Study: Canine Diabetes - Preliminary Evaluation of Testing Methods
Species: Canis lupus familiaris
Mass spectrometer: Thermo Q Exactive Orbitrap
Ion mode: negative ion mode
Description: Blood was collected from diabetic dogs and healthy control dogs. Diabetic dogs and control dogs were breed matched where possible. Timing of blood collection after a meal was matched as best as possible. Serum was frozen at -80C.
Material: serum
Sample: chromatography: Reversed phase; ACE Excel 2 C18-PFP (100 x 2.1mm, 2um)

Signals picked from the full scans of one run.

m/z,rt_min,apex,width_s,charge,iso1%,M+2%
114.0194,8.51,4.6e5,2,1,6,-
290.0411,8.51,4.3e5,2,1,12,32
384.0225,8.51,2.1e5,2,1,15,-
362.0404,8.51,1.3e5,2,1,19,-
509.1359,8.51,9.9e4,2,1,24,-
312.0237,8.51,8.2e4,2,-,-,-
275.1038,8.51,7.5e4,2,-,-,-
241.9614,8.51,7.0e4,2,-,-,-
257.9340,8.52,1.6e5,2,1,8,-
157.0870,8.52,1.4e5,2,-,-,-
184.0979,8.52,8.3e4,2,-,-,-
166.8331,8.52,7.0e4,2,-,-,-
170.8709,8.52,2.2e5,4,-,-,-
172.8679,8.52,1.3e5,4,-,-,-
126.8811,8.52,1.2e5,4,-,-,-
128.8781,8.52,8.6e4,3,-,-,-
309.1011,8.53,2.7e5,3,1,16,-
361.2231,8.53,1.4e5,4,-,-,-
219.0273,8.55,2.6e5,2,1,11,-
208.9985,8.55,1.1e5,2,1,13,34
236.0174,8.55,9.4e4,2,-,-,-
195.0637,8.56,3.6e5,2,1,8,-
318.1013,8.56,1.2e5,3,1,19,-
257.0342,8.56,1.0e5,2,1,18,-
351.0653,8.56,8.2e4,3,1,19,-
175.0973,8.57,2.0e5,6,1,10,-
92.0249,8.58,1.6e5,11,-,-,-
193.0352,8.58,3.0e5,2,1,6,-
236.0563,8.58,1.3e5,6,1,14,-
186.1134,8.59,1.1e5,2,1,13,-
98.0244,8.59,9.0e4,8,-,-,-
180.9731,8.59,5.0e5,140,-,-,-
190.0509,8.59,2.9e5,2,1,11,-
317.0752,8.59,2.8e5,2,1,17,-
283.1185,8.59,2.1e5,4,1,17,-
166.0510,8.59,1.0e5,2,-,-,-
336.0724,8.59,9.0e4,2,1,18,-
232.0282,8.60,3.0e5,3,1,10,4
397.0934,8.60,7.8e4,3,1,19,-
92.9276,8.62,8.1e4,48,-,-,-
102.9566,8.63,5.0e5,88,-,-,-
309.1013,8.63,1.1e5,3,1,17,-
277.0326,8.63,1.2e5,2,1,11,-
361.2229,8.64,2.2e5,2,1,20,-
93.0074,8.64,1.0e5,2,-,-,-
260.0536,8.66,1.1e5,2,1,13,-
254.9943,8.68,1.7e5,4,1,10,-
93.0074,8.68,9.5e4,1,-,-,-
166.9243,8.68,2.1e5,140,-,-,-
273.0911,8.70,1.4e5,2,1,12,-
361.2228,8.71,5.5e5,3,1,20,3
375.1420,8.71,7.9e4,2,-,-,-
172.0403,8.71,2.6e5,2,1,9,-
185.0818,8.71,1.0e5,2,-,-,-
190.0507,8.72,4.3e5,2,1,13,-
530.2786,8.72,1.7e5,2,1,32,10
226.0178,8.72,3.0e5,4,1,11,5
428.0916,8.72,2.9e5,2,1,30,5
217.1078,8.72,2.7e5,2,1,12,-
157.0869,8.73,1.8e5,3,1,10,-
72.9922,8.73,8.8e4,2,-,-,-
261.1340,8.73,7.3e4,2,1,19,-
223.0141,8.73,5.3e5,2,1,11,31
295.0132,8.73,5.2e5,2,1,12,-
353.1004,8.73,3.2e5,2,1,21,4
301.0303,8.73,3.0e5,2,1,13,-
250.0330,8.73,2.4e5,2,1,13,-
119.0501,8.73,2.3e5,2,1,7,-
182.9884,8.73,3.2e5,23,-,-,-
363.0007,8.73,1.3e5,2,1,15,-
331.1186,8.73,9.4e4,2,1,22,-
264.9800,8.73,9.4e4,2,1,16,-
183.0660,8.73,7.8e4,2,-,-,-
228.9938,8.74,9.0e4,20,-,-,-
127.0765,8.75,8.4e4,5,-,-,-
239.0535,8.75,7.5e4,4,-,-,-
186.1134,8.75,1.1e5,3,1,12,-
145.0870,8.76,1.1e5,4,-,-,-
269.0099,8.77,3.1e5,3,1,11,4
274.0695,8.77,2.1e5,2,1,14,-
185.0720,8.77,1.8e5,3,1,17,-
96.9595,8.77,1.1e5,7,-,-,-
258.9810,8.77,7.5e4,3,-,-,-
530.2789,8.78,4.4e5,2,1,28,8
218.9788,8.78,1.3e5,3,1,10,-
93.0074,8.78,1.1e5,7,-,-,-
317.1136,8.80,1.5e5,2,1,19,-
322.1327,8.82,8.9e4,3,1,14,-
246.0075,8.83,5.0e5,4,1,9,10
93.0074,8.84,1.0e5,1,-,-,-
232.9145,8.84,9.6e4,88,-,-,-
200.1291,8.86,2.1e5,2,1,11,-
197.9631,8.86,9.6e4,46,-,-,-
299.0647,8.86,3.3e5,2,1,17,-
170.9443,8.86,9.2e4,52,-,-,-
201.1132,8.86,9.2e4,3,-,-,-
267.0540,8.86,8.8e4,2,1,13,30
361.0354,8.86,7.7e4,2,1,19,-
289.0359,8.86,7.4e4,2,-,-,-
135.0452,8.87,1.3e5,2,-,-,-
116.0505,8.87,1.1e5,4,-,-,-
269.1028,8.87,8.9e4,2,1,15,-
207.0120,8.87,8.5e4,4,1,16,-
280.9929,8.88,3.3e5,2,1,13,97
188.0352,8.88,2.5e5,4,1,12,-
159.1026,8.88,2.4e5,2,1,9,-
93.0074,8.88,1.0e5,2,-,-,-
261.1341,8.88,3.2e5,2,1,14,-
189.1131,8.89,7.2e4,2,-,-,-
175.0974,8.89,2.1e5,3,1,9,-
236.0926,8.90,2.3e5,2,1,13,-
246.0882,8.90,1.3e5,2,1,17,-
189.0590,8.92,1.5e5,4,1,10,9
361.2230,8.92,2.0e5,3,1,20,-
332.1171,8.93,1.2e5,4,1,17,-
163.0400,8.93,4.9e5,2,1,10,-
227.0536,8.93,8.1e4,2,-,-,-
530.2790,8.94,1.1e5,2,1,29,8
245.1392,8.96,7.5e4,4,1,15,-
291.0906,8.96,2.2e5,5,1,15,5
93.0074,8.96,1.1e5,4,-,-,-
189.1131,8.97,8.0e4,2,-,-,-
231.1236,8.99,1.1e5,2,1,11,-
185.0817,9.00,1.3e5,3,1,8,-
361.2230,9.00,6.0e5,5,1,20,3
98.0244,9.01,7.9e4,10,-,-,-
229.0173,9.02,2.0e5,6,1,10,5
93.0074,9.02,1.1e5,2,-,-,-
264.1239,9.03,1.3e5,2,1,17,-
399.1294,9.03,8.8e4,3,1,24,-
203.1288,9.04,2.2e5,2,1,10,-
176.0715,9.06,3.6e5,3,1,11,-
157.0869,9.06,1.3e5,2,1,9,-
401.1450,9.06,7.6e4,3,1,22,-
219.1137,9.07,8.1e4,2,1,15,-
224.0927,9.07,1.3e5,2,1,13,-
146.9661,9.07,7.7e4,32,-,-,-
104.9537,9.08,1.8e5,87,-,-,-
210.0770,9.08,1.2e5,2,1,12,-
199.0974,9.08,1.1e5,4,1,11,-
453.1765,9.08,2.3e5,2,1,26,5
119.9470,9.09,1.2e5,46,-,-,-
129.9757,9.09,1.4e5,33,-,-,-
93.0074,9.09,1.1e5,1,-,-,-
145.0870,9.10,3.2e5,4,1,8,-
93.0074,9.11,9.9e4,2,-,-,-
92.0249,9.12,1.7e5,30,-,-,-
93.0074,9.14,1.0e5,2,-,-,-
234.0962,9.14,7.9e4,2,1,18,-
174.0559,9.14,1.5e5,2,1,11,-
299.0648,9.15,1.0e5,2,1,14,-
188.0352,9.16,8.7e4,2,1,11,-
203.1288,9.17,1.1e5,2,1,14,-
164.0353,9.17,6.3e5,2,1,9,-
541.2652,9.17,9.3e4,2,1,31,-
241.1081,9.18,8.9e4,2,1,16,-
181.0540,9.18,1.3e5,4,1,11,8
331.0855,9.18,1.3e5,4,1,19,-
334.1328,9.18,9.3e4,9,1,18,-
319.1296,9.18,7.6e4,2,1,15,-
387.1660,9.19,7.4e4,2,1,18,-
375.0506,9.19,7.3e4,2,1,19,-
313.0805,9.19,3.0e5,2,1,18,-
200.1291,9.20,5.5e5,2,1,11,-
658.3264,9.20,1.5e5,2,1,38,13
159.1026,9.20,1.1e5,6,1,14,-
418.1382,9.21,1.3e5,2,1,24,-
93.0074,9.21,1.1e5,5,-,-,-
243.1235,9.21,2.6e5,2,1,17,-
297.9919,9.21,7.1e4,4,1,13,-
291.0905,9.22,1.4e5,4,1,16,-
277.0667,9.22,1.1e5,2,1,13,-
308.0208,9.22,2.8e5,4,1,14,-
271.0498,9.22,1.9e5,2,-,-,-
582.2711,9.22,7.8e4,3,1,36,-
347.1242,9.23,9.9e4,2,1,17,-
96.9596,9.23,9.0e4,13,-,-,-
165.0192,9.23,7.1e4,32,-,-,-
431.1217,9.23,7.1e4,1,1,39,-
262.0252,9.23,2.8e5,2,1,12,31
334.0242,9.23,2.6e5,2,1,18,-
340.0411,9.23,1.7e5,2,1,16,-
234.9739,9.23,1.3e5,6,-,-,-
409.1400,9.23,1.1e5,1,1,27,-
402.0115,9.23,7.1e4,2,1,20,-
173.0819,9.24,8.9e4,2,-,-,-
512.2681,9.24,2.5e5,3,1,30,-
248.9602,9.25,1.6e5,88,1,6,-
273.1706,9.25,1.2e5,5,1,14,-
186.1134,9.25,9.1e4,2,-,-,-
232.1009,9.25,1.1e5,2,1,13,-
344.6543,9.26,7.7e4,7,2,43,-
92.0249,9.26,1.6e5,6,-,-,-
213.0744,9.28,1.6e5,3,1,10,-
541.2650,9.28,7.2e4,2,1,32,-
343.1395,9.29,9.5e4,2,1,20,-
216.0051,9.30,1.1e5,9,1,12,-
242.9432,9.32,5.6e5,140,-,-,-
660.3416,9.32,1.6e5,2,1,37,14
258.9155,9.32,8.1e4,103,-,-,-
